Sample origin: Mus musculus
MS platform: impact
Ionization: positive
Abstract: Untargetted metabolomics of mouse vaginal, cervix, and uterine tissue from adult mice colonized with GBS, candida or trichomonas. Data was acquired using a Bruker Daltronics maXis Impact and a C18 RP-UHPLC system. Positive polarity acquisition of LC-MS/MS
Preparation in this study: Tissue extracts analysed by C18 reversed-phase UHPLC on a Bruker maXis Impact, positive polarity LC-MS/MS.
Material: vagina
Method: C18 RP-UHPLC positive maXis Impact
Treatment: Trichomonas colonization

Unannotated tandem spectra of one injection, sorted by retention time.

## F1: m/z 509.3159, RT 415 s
184.0762(4) | 507.2985(20) | 509.3138(100)

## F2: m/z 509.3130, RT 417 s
339.2847(3) | 507.2488(3) | 507.2989(29) | 509.3120(100)

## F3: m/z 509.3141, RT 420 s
367.3265(9) | 463.2733(3) | 507.2495(3) | 507.2971(21) | 509.3140(100)

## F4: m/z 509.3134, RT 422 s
507.2975(29) | 509.3134(100)

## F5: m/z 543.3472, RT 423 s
104.1070(34) | 146.9822(17) | 341.3069(16) | 487.2809(100) | 488.2841(16)

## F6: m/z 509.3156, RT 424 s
184.0768(4) | 339.2890(6) | 507.2404(4) | 507.3252(40) | 509.3146(100)

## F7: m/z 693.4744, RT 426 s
104.1059(3) | 184.0741(16) | 549.4911(5) | 693.4785(100)

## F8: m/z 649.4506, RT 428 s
184.0748(15) | 487.2790(3) | 649.4503(100)

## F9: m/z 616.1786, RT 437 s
186.9620(6) | 351.9638(6) | 393.9722(6) | 413.9746(7) | 415.9735(10) | 455.9863(5) | 475.9952(7) | 477.9885(26) | 540.0042(37) | 557.1626(31) | 558.0220(16) | 558.1663(14) | 614.1817(10) | 616.1736(100)

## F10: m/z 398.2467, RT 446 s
184.0761(5) | 331.2122(4) | 337.2082(10) | 339.2223(5) | 355.2185(6) | 396.2293(8) | 398.2471(100)

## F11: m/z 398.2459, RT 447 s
163.0163(2) | 184.0741(3) | 337.2056(5) | 396.2368(2) | 398.2450(100)

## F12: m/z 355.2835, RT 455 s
184.0731(16) | 264.2711(5) | 317.1846(7) | 335.1933(11) | 355.2821(100)
